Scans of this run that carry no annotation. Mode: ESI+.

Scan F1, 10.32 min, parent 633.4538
(183.999,47) / (184.070,42) / (185.011,53) / (209.110,34) / (336.166,49) / (371.181,42) / (377.287,36) / (405.303,34) / (490.497,39) / (633.456,999)

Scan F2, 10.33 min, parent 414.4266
(150.984,93) / (179.013,97) / (261.084,100) / (366.409,191) / (372.173,180) / (374.180,180) / (378.401,158) / (396.423,999) / (397.424,131) / (406.181,123)

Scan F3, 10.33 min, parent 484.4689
(151.992,104) / (187.011,67) / (228.232,879) / (229.229,226) / (255.231,234) / (256.260,217) / (283.262,999) / (284.265,325) / (285.276,116) / (484.473,468)

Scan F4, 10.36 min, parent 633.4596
(155.032,37) / (158.092,37) / (184.074,44) / (199.093,41) / (283.086,44) / (284.861,38) / (334.244,49) / (384.344,65) / (449.096,37) / (633.450,999)

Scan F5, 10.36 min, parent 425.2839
(167.108,179) / (181.037,166) / (189.019,727) / (237.068,137) / (301.134,377) / (301.168,158) / (315.115,471) / (316.132,121) / (354.215,141) / (425.289,999)

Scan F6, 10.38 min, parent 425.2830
(149.020,67) / (150.020,59) / (167.104,634) / (167.979,56) / (171.021,63) / (189.019,237) / (301.135,248) / (315.121,999) / (316.129,250) / (425.286,623)

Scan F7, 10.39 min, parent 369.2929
(158.049,670) / (203.898,644) / (217.102,657) / (242.196,644) / (294.969,723) / (324.314,999) / (334.162,776) / (354.215,670) / (360.244,802) / (367.287,684)

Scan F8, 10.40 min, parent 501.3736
(144.925,13) / (166.999,18) / (171.156,15) / (217.166,13) / (283.276,14) / (284.297,12) / (321.371,18) / (371.186,13) / (499.826,13) / (501.378,999)

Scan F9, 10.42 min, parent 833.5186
(149.020,25) / (184.075,32) / (301.148,30) / (315.122,52) / (317.147,24) / (427.245,999) / (428.249,458) / (429.261,807) / (430.267,167) / (563.892,19)

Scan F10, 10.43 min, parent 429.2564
(167.104,666) / (189.014,226) / (190.025,80) / (302.149,115) / (311.289,116) / (315.120,999) / (316.121,326) / (317.140,273) / (427.249,432) / (429.255,218)

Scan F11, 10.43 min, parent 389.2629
(149.024,999) / (150.028,131) / (181.016,109) / (181.065,113) / (201.940,182) / (208.080,95) / (251.046,131) / (252.105,93) / (269.239,106) / (328.826,97)

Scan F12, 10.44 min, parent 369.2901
(179.014,83) / (179.056,89) / (205.015,83) / (213.058,96) / (214.047,96) / (280.302,83) / (324.330,599) / (325.322,214) / (330.174,105) / (369.295,999)

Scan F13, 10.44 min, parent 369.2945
(188.008,87) / (221.896,75) / (224.983,103) / (253.085,78) / (257.055,81) / (297.099,79) / (299.189,90) / (324.329,317) / (324.391,117) / (369.297,999)

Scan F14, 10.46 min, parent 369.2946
(144.996,68) / (157.185,72) / (195.022,71) / (208.924,65) / (222.882,75) / (237.090,71) / (273.974,93) / (324.326,349) / (352.373,74) / (369.299,999)

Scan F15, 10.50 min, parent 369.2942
(153.083,220) / (161.141,237) / (162.002,215) / (187.036,215) / (201.866,224) / (220.889,215) / (237.122,228) / (324.313,809) / (325.332,220) / (369.299,999)

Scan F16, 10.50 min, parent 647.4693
(147.077,707) / (244.822,680) / (271.176,652) / (304.303,666) / (363.757,819) / (393.175,791) / (414.203,819) / (424.334,929) / (446.372,680) / (521.964,999)

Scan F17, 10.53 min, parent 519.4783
(163.145,83) / (227.031,81) / (245.912,95) / (325.309,81) / (380.345,191) / (381.366,93) / (409.932,84) / (446.397,999) / (447.406,398) / (517.382,915)

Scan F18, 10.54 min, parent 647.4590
(145.992,805) / (169.136,820) / (171.158,999) / (173.115,924) / (310.177,835) / (322.172,909) / (386.883,820) / (419.968,894) / (449.360,835) / (520.131,805)

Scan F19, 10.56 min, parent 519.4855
(162.910,126) / (262.901,126) / (325.789,126) / (380.358,320) / (446.400,999) / (446.448,338) / (446.489,130) / (447.397,482) / (517.373,844) / (519.486,915)

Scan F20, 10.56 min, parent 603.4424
(172.110,54) / (177.116,56) / (231.048,39) / (232.078,43) / (328.026,45) / (337.213,44) / (396.017,40) / (418.068,45) / (525.110,40) / (603.444,999)

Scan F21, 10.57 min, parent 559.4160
(171.002,66) / (179.152,66) / (197.822,83) / (266.975,65) / (282.287,179) / (305.269,150) / (310.170,63) / (325.967,84) / (331.200,72) / (559.415,999)

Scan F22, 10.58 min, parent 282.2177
(147.115,530) / (190.874,891) / (192.187,341) / (192.869,566) / (200.865,445) / (208.883,602) / (210.124,971) / (211.147,963) / (238.249,409) / (240.264,999)

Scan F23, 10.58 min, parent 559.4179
(157.151,39) / (158.870,50) / (190.007,37) / (203.148,42) / (209.032,102) / (265.260,62) / (291.212,39) / (413.284,44) / (429.251,40) / (559.417,999)

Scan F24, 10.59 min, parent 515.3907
(156.014,90) / (160.882,80) / (190.872,73) / (256.268,66) / (284.269,112) / (295.761,76) / (318.796,73) / (350.163,80) / (446.428,70) / (515.394,999)

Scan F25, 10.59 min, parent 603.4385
(169.024,64) / (203.103,55) / (226.089,53) / (228.080,55) / (320.257,92) / (322.269,49) / (328.132,57) / (383.044,65) / (406.327,51) / (603.444,999)

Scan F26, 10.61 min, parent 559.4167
(204.993,27) / (253.088,18) / (258.887,21) / (282.288,33) / (333.989,21) / (341.204,23) / (419.207,22) / (481.028,19) / (549.858,23) / (559.414,999)

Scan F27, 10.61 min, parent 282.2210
(163.162,171) / (192.877,137) / (210.128,448) / (211.130,498) / (224.145,164) / (233.899,190) / (240.265,549) / (240.282,470) / (255.955,140) / (282.223,999)

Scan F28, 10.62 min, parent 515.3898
(190.874,62) / (257.262,85) / (267.903,69) / (283.262,68) / (284.263,68) / (292.303,77) / (319.241,71) / (463.090,68) / (513.329,71) / (515.394,999)

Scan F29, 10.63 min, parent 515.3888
(244.154,41) / (256.259,52) / (257.276,83) / (283.269,60) / (284.264,51) / (285.261,36) / (311.162,38) / (313.014,45) / (353.347,36) / (515.394,999)

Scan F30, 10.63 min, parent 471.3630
(172.119,999) / (173.122,79) / (191.972,65) / (197.055,65) / (226.056,79) / (235.076,82) / (286.033,64) / (323.857,76) / (399.278,69) / (471.368,879)

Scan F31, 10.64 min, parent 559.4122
(146.992,49) / (158.975,57) / (163.127,50) / (164.082,58) / (172.179,53) / (282.299,84) / (305.035,49) / (342.008,52) / (485.929,68) / (559.415,999)

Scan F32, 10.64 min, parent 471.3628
(145.973,62) / (172.116,757) / (173.124,85) / (184.024,78) / (198.040,72) / (230.050,86) / (303.793,66) / (306.780,72) / (323.840,62) / (471.367,999)

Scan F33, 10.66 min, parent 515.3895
(163.082,20) / (226.927,24) / (246.839,19) / (250.891,21) / (257.271,28) / (260.847,19) / (354.198,23) / (513.496,22) / (513.534,19) / (515.395,999)

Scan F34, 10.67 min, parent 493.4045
(167.091,364) / (170.012,370) / (173.903,433) / (190.869,450) / (200.811,381) / (318.795,999) / (336.807,433) / (350.822,375) / (381.799,427) / (491.353,416)

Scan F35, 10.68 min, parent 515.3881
(195.003,25) / (240.052,25) / (256.266,30) / (257.270,31) / (283.256,40) / (284.266,25) / (301.137,29) / (327.936,24) / (444.412,26) / (515.391,999)

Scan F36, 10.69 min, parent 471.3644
(172.116,399) / (173.124,37) / (184.021,48) / (189.018,45) / (192.011,40) / (213.237,46) / (218.075,36) / (226.814,36) / (254.106,51) / (471.369,999)

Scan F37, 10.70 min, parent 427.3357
(167.105,574) / (186.022,234) / (189.024,266) / (301.140,460) / (311.297,600) / (311.330,256) / (315.122,397) / (316.124,197) / (425.292,236) / (427.338,999)

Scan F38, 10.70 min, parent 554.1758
(191.001,440) / (207.030,327) / (223.063,999) / (225.045,724) / (227.038,314) / (266.998,350) / (285.007,397) / (299.060,366) / (355.073,839) / (356.081,406)

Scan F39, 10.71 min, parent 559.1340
(182.105,687) / (209.020,687) / (227.049,762) / (285.149,874) / (286.835,724) / (301.055,999) / (302.069,637) / (326.812,737) / (356.075,850) / (475.654,675)

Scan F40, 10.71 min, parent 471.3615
(145.997,17) / (172.118,147) / (173.122,20) / (191.972,24) / (198.042,27) / (226.066,16) / (249.032,15) / (254.088,18) / (286.030,18) / (471.365,999)

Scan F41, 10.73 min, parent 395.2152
(145.017,404) / (156.982,645) / (157.016,404) / (158.998,872) / (173.013,402) / (174.991,531) / (185.003,438) / (189.007,999) / (190.999,436) / (201.020,411)

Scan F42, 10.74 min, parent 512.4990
(255.113,35) / (256.264,999) / (257.269,202) / (274.272,57) / (275.274,54) / (283.264,781) / (283.338,33) / (284.265,151) / (284.289,189) / (512.503,515)

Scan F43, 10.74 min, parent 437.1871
(158.995,934) / (159.981,826) / (170.004,990) / (173.011,868) / (173.985,999) / (188.011,615) / (189.013,765) / (199.005,652) / (203.024,624) / (331.172,976)

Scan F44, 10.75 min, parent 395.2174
(145.016,478) / (153.021,401) / (158.993,607) / (167.045,394) / (173.011,471) / (174.993,622) / (176.983,442) / (177.006,480) / (181.051,626) / (189.007,999)

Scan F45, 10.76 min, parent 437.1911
(170.994,318) / (173.009,423) / (174.001,368) / (175.005,547) / (185.005,318) / (188.013,324) / (191.018,346) / (313.173,355) / (315.157,342) / (437.192,999)

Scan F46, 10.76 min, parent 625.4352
(159.129,131) / (184.074,999) / (239.232,141) / (270.216,141) / (308.146,162) / (318.237,165) / (320.259,222) / (334.226,141) / (437.238,153) / (625.434,498)

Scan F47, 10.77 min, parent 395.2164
(145.016,420) / (152.971,282) / (170.996,332) / (174.991,999) / (184.982,519) / (185.008,408) / (186.985,429) / (189.007,530) / (195.066,298) / (199.007,339)

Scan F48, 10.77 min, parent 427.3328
(150.979,45) / (167.102,86) / (189.027,100) / (257.263,39) / (301.147,90) / (311.299,105) / (312.300,65) / (315.114,108) / (315.158,57) / (427.336,999)

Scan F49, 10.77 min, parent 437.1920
(159.971,244) / (160.991,168) / (170.004,402) / (173.996,377) / (175.015,180) / (188.014,432) / (189.008,270) / (226.063,165) / (313.173,192) / (437.192,999)

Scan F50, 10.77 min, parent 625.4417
(184.036,166) / (184.076,999) / (212.052,123) / (234.817,97) / (284.267,149) / (315.123,106) / (316.233,101) / (318.228,130) / (318.261,188) / (497.915,110)

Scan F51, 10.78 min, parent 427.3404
(167.104,135) / (170.020,43) / (182.161,39) / (189.015,146) / (199.882,42) / (284.297,35) / (301.147,70) / (311.299,55) / (315.117,242) / (427.342,999)

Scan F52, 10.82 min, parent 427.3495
(167.104,739) / (171.003,465) / (184.025,400) / (184.072,540) / (185.119,380) / (186.041,580) / (189.014,999) / (301.138,575) / (311.300,929) / (315.118,859)

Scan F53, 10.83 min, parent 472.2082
(172.114,999) / (185.999,141) / (191.970,299) / (191.986,269) / (202.032,146) / (204.012,170) / (209.981,163) / (226.061,146) / (240.080,181) / (262.019,135)

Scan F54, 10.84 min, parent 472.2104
(145.966,292) / (161.001,275) / (172.115,999) / (173.993,265) / (191.970,432) / (205.988,278) / (212.057,372) / (216.012,265) / (232.022,285) / (282.130,463)

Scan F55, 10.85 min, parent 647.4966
(162.096,45) / (167.081,49) / (181.035,69) / (184.075,999) / (204.080,41) / (240.117,42) / (279.142,43) / (356.305,55) / (545.397,41) / (647.491,217)

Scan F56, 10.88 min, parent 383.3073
(154.979,358) / (155.036,335) / (163.012,323) / (173.023,370) / (184.994,427) / (192.009,323) / (202.992,462) / (237.048,323) / (246.053,341) / (383.312,999)

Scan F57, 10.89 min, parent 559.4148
(158.019,46) / (188.092,47) / (202.986,40) / (277.020,46) / (277.094,44) / (282.285,58) / (427.205,44) / (486.433,47) / (488.210,46) / (559.417,999)

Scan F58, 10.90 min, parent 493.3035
(151.043,31) / (172.866,32) / (180.893,28) / (273.801,31) / (318.241,35) / (318.799,116) / (408.777,27) / (408.804,31) / (491.349,57) / (493.310,999)

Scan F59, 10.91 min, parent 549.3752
(170.999,225) / (215.144,175) / (293.166,151) / (334.198,160) / (368.221,186) / (475.465,155) / (547.355,220) / (547.398,239) / (547.514,263) / (549.374,999)

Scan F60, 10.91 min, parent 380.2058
(157.016,303) / (167.039,502) / (170.998,589) / (174.992,489) / (181.050,357) / (185.012,999) / (189.007,608) / (199.002,413) / (199.029,464) / (203.024,435)

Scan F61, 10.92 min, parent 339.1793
(167.032,532) / (169.019,447) / (185.017,486) / (199.004,421) / (303.318,453) / (321.306,447) / (322.329,434) / (337.113,664) / (337.209,546) / (337.265,999)

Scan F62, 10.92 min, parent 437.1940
(191.999,125) / (202.073,150) / (208.140,147) / (245.069,137) / (251.084,132) / (264.104,130) / (284.979,145) / (303.112,163) / (303.134,203) / (437.198,999)

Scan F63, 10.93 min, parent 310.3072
(146.078,135) / (151.119,135) / (156.896,139) / (161.096,999) / (170.164,123) / (177.083,127) / (219.040,118) / (269.040,120) / (270.280,145) / (291.182,114)

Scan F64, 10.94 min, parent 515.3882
(228.813,212) / (256.266,999) / (257.263,748) / (283.266,559) / (284.260,508) / (311.338,155) / (319.812,158) / (363.790,150) / (513.501,291) / (513.529,203)

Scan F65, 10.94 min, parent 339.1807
(153.133,544) / (174.991,387) / (185.018,421) / (189.018,477) / (194.181,443) / (296.312,342) / (303.310,342) / (337.102,988) / (337.227,494) / (337.268,999)

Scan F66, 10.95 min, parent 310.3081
(146.080,234) / (159.002,180) / (161.098,999) / (162.093,156) / (165.131,144) / (181.160,199) / (268.273,196) / (268.311,161) / (270.288,407) / (271.291,185)

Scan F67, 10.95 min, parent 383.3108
(152.994,91) / (171.013,90) / (172.988,84) / (173.996,90) / (183.048,127) / (184.992,86) / (197.057,90) / (200.994,95) / (205.018,88) / (383.316,999)

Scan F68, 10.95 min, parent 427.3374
(155.072,71) / (167.105,116) / (189.021,77) / (301.142,63) / (309.277,47) / (311.295,71) / (315.121,119) / (316.123,57) / (425.279,68) / (427.339,999)

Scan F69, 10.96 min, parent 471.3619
(172.119,571) / (173.117,92) / (199.894,51) / (238.071,56) / (286.027,62) / (301.138,45) / (330.149,69) / (372.891,47) / (469.353,129) / (471.367,999)

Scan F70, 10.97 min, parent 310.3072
(149.131,179) / (156.190,184) / (161.095,999) / (170.155,254) / (177.003,243) / (184.175,223) / (200.904,182) / (268.292,254) / (270.279,302) / (271.288,213)

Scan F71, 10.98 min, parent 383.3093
(162.015,30) / (167.144,35) / (169.022,37) / (187.014,31) / (190.946,30) / (191.004,51) / (224.059,33) / (354.231,37) / (367.339,30) / (383.315,999)

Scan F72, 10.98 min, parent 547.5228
(318.248,175) / (375.154,107) / (379.143,105) / (408.373,182) / (408.423,125) / (446.436,144) / (474.430,748) / (475.440,367) / (545.397,494) / (547.523,999)

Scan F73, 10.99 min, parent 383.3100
(153.016,24) / (155.023,23) / (170.970,22) / (173.993,21) / (187.010,29) / (201.065,23) / (205.021,28) / (265.090,30) / (324.341,28) / (383.311,999)

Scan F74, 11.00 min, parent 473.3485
(172.044,22) / (172.118,315) / (173.120,46) / (174.111,38) / (177.951,24) / (220.026,24) / (252.178,27) / (269.852,24) / (471.363,213) / (473.346,999)

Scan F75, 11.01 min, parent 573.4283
(199.169,38) / (209.079,42) / (213.098,42) / (257.949,40) / (296.326,45) / (429.073,47) / (453.230,38) / (571.398,40) / (573.436,999)

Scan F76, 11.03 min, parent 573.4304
(162.013,39) / (233.191,42) / (292.089,51) / (426.023,43) / (434.403,40) / (437.186,44) / (500.438,50) / (571.348,41) / (571.436,38) / (573.438,999)

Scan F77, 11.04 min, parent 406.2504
(149.023,23) / (178.075,34) / (180.077,51) / (181.089,32) / (195.100,22) / (196.113,204) / (197.115,43) / (390.216,44) / (391.227,23) / (406.254,999)

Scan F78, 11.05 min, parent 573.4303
(153.088,52) / (155.016,52) / (178.015,60) / (192.977,54) / (233.209,58) / (267.853,54) / (273.229,66) / (330.270,56) / (553.364,61) / (573.435,999)

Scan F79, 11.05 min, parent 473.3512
(172.116,454) / (173.123,86) / (194.114,29) / (198.045,27) / (229.172,27) / (230.133,32) / (268.014,31) / (353.226,30) / (471.360,145) / (473.346,999)

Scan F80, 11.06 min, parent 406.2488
(165.068,23) / (178.079,37) / (179.083,23) / (180.082,62) / (181.087,42) / (196.112,178) / (197.114,31) / (390.222,49) / (391.221,16) / (406.253,999)

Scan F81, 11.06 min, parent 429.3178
(155.153,24) / (164.006,24) / (185.122,23) / (189.021,23) / (301.131,34) / (311.296,93) / (312.294,38) / (315.121,48) / (427.346,149) / (429.318,999)

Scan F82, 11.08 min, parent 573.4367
(173.076,63) / (277.218,85) / (281.158,58) / (335.132,65) / (352.904,52) / (389.219,54) / (439.832,76) / (501.456,85) / (501.581,52) / (573.442,999)

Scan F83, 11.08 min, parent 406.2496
(178.076,25) / (179.085,23) / (180.082,40) / (181.087,32) / (194.099,15) / (196.113,177) / (197.115,23) / (390.225,45) / (391.222,19) / (406.253,999)

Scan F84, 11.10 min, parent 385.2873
(172.118,302) / (185.139,320) / (188.038,270) / (198.040,402) / (207.065,356) / (215.953,441) / (237.102,256) / (294.314,334) / (324.323,413) / (383.310,999)

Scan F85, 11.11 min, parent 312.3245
(159.040,105) / (161.097,999) / (162.101,110) / (166.129,98) / (184.062,94) / (198.902,114) / (256.303,112) / (270.280,282) / (271.278,107) / (312.325,258)

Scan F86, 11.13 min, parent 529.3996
(177.115,35) / (189.020,38) / (209.028,43) / (221.043,42) / (254.097,36) / (282.271,38) / (293.076,37) / (327.217,54) / (527.276,42) / (529.406,999)

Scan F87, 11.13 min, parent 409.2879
(165.016,56) / (176.983,64) / (179.082,62) / (180.084,66) / (181.091,98) / (196.110,276) / (197.116,104) / (208.993,54) / (406.244,80) / (407.259,999)

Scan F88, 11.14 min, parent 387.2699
(158.990,63) / (165.070,44) / (172.119,117) / (173.122,88) / (175.005,63) / (201.948,106) / (241.028,66) / (324.329,49) / (325.331,61) / (385.296,999)

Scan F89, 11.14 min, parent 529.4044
(144.958,47) / (147.968,47) / (149.134,58) / (236.133,52) / (278.890,60) / (287.142,80) / (359.204,53) / (433.224,60) / (440.799,53) / (529.412,999)

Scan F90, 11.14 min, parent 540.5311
(256.267,999) / (257.269,159) / (274.279,115) / (283.267,417) / (284.269,176) / (284.299,343) / (311.294,668) / (312.303,152) / (538.346,160) / (540.536,711)

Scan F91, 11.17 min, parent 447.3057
(161.011,621) / (167.049,661) / (199.092,985) / (229.948,607) / (231.106,702) / (355.219,607) / (387.199,621) / (407.254,635) / (420.142,688) / (447.309,999)

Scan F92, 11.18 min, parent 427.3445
(155.975,310) / (176.021,288) / (189.012,488) / (214.019,238) / (217.001,242) / (285.287,238) / (301.148,333) / (311.298,999) / (311.356,284) / (315.122,299)

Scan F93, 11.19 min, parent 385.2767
(150.993,455) / (174.006,569) / (180.933,518) / (184.009,455) / (186.025,436) / (188.034,462) / (215.958,632) / (271.154,411) / (324.336,999) / (365.244,398)

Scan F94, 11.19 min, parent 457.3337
(150.967,756) / (154.059,871) / (156.997,782) / (163.015,987) / (184.006,833) / (229.057,999) / (262.956,743) / (320.284,743) / (326.149,756) / (328.998,743)

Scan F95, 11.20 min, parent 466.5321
(158.962,68) / (173.080,70) / (206.017,63) / (254.107,63) / (280.084,55) / (334.190,69) / (338.236,62) / (405.293,62) / (464.305,93) / (466.535,999)

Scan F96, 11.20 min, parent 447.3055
(193.030,753) / (209.995,767) / (252.257,999) / (253.120,898) / (279.075,810) / (285.249,710) / (310.138,738) / (311.104,724) / (319.249,840) / (333.104,810)

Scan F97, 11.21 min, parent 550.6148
(147.061,841) / (150.984,960) / (180.038,749) / (225.042,710) / (256.970,802) / (298.345,947) / (313.123,749) / (331.358,736) / (374.037,920) / (481.263,999)

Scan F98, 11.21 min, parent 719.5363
(154.990,59) / (164.998,62) / (166.990,58) / (184.076,157) / (251.254,54) / (318.232,67) / (403.060,58) / (449.869,58) / (577.557,62) / (719.528,999)

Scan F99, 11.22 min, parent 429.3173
(154.071,24) / (167.105,23) / (189.018,54) / (190.017,29) / (203.124,25) / (258.141,31) / (311.296,133) / (427.251,52) / (427.332,40) / (429.321,999)

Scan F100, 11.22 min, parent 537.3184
(256.265,999) / (257.263,64) / (274.274,67) / (283.263,271) / (284.294,411) / (311.296,743) / (312.313,58) / (318.794,45) / (363.791,37) / (408.784,65)

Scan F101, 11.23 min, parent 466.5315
(170.118,77) / (172.117,85) / (177.009,44) / (185.114,48) / (213.098,43) / (215.020,47) / (234.032,61) / (283.064,58) / (464.296,51) / (466.535,999)

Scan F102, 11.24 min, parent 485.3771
(210.110,72) / (228.084,74) / (228.232,84) / (229.256,77) / (249.073,89) / (255.225,94) / (283.258,119) / (311.308,71) / (483.255,93) / (485.379,999)

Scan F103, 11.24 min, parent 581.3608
(151.077,50) / (282.284,82) / (283.268,83) / (283.293,68) / (304.264,39) / (311.303,44) / (578.673,41) / (579.391,43) / (579.662,51) / (581.365,999)

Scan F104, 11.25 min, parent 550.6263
(170.990,802) / (195.068,851) / (223.063,752) / (234.016,912) / (398.708,740) / (548.615,999)

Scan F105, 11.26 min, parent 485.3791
(157.124,710) / (194.000,677) / (228.229,911) / (236.933,655) / (269.961,666) / (271.160,599) / (276.197,710) / (283.255,999) / (283.298,811) / (483.263,622)

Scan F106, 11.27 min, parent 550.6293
(170.207,30) / (173.008,24) / (188.021,24) / (195.038,30) / (239.065,26) / (273.196,27) / (286.838,28) / (350.884,28) / (391.945,33) / (550.629,999)

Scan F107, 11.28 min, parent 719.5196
(158.995,238) / (184.076,999) / (186.965,210) / (198.999,305) / (311.977,224) / (318.244,291) / (325.253,238) / (336.255,214) / (437.252,228) / (716.534,214)

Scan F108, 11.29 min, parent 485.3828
(159.992,53) / (168.920,52) / (179.920,56) / (228.227,50) / (256.263,107) / (283.266,54) / (482.934,52) / (483.265,97) / (483.369,103) / (485.382,999)

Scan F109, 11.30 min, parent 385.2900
(151.146,44) / (183.999,62) / (186.017,57) / (204.148,46) / (218.075,52) / (227.035,44) / (255.223,60) / (324.323,115) / (383.325,49) / (385.293,999)

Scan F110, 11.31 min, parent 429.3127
(156.987,23) / (171.002,21) / (189.015,40) / (264.160,22) / (311.295,181) / (312.297,37) / (315.115,28) / (427.305,29) / (427.341,25) / (429.319,999)

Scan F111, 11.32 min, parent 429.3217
(185.012,36) / (187.003,33) / (189.017,51) / (200.017,32) / (254.080,31) / (311.283,107) / (311.306,85) / (315.127,43) / (427.339,58) / (429.321,999)

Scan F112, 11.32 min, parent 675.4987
(160.005,68) / (165.073,46) / (184.073,112) / (235.966,41) / (318.243,44) / (339.360,38) / (387.031,41) / (534.448,44) / (673.431,73) / (675.502,999)

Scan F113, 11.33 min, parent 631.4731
(174.935,33) / (262.884,32) / (296.218,33) / (318.248,39) / (334.228,44) / (336.259,38) / (355.303,50) / (443.706,39) / (505.326,56) / (631.475,999)

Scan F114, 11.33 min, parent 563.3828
(149.132,69) / (184.001,51) / (282.282,96) / (283.285,68) / (318.751,48) / (319.222,54) / (338.873,61) / (339.187,48) / (425.235,48) / (561.399,999)

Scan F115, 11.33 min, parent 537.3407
(190.878,77) / (256.262,405) / (274.273,82) / (282.276,103) / (283.265,132) / (284.295,302) / (311.294,295) / (363.791,79) / (408.800,73) / (537.343,999)

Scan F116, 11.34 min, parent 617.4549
(165.090,57) / (172.115,64) / (196.061,58) / (245.811,70) / (318.245,191) / (320.262,58) / (387.780,93) / (406.990,64) / (409.399,61) / (617.460,999)

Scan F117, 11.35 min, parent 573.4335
(165.095,31) / (277.215,37) / (340.015,33) / (388.211,34) / (474.473,34) / (502.461,84) / (571.255,37) / (571.323,34) / (571.429,37) / (573.437,999)

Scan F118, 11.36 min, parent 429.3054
(155.995,156) / (158.994,169) / (167.108,264) / (186.126,180) / (223.011,152) / (305.210,167) / (311.297,999) / (312.297,236) / (427.238,193) / (427.333,353)

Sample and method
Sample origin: Pseudomonas psychrophila
Strain: JB418
Method: Bruker compact qTOF, 90% methanol
Medium: 10% cheese curd agar
Extract: acetonitrile
Dataset: 20200311 Pseudomonas psychrophila sp JB418 MS2
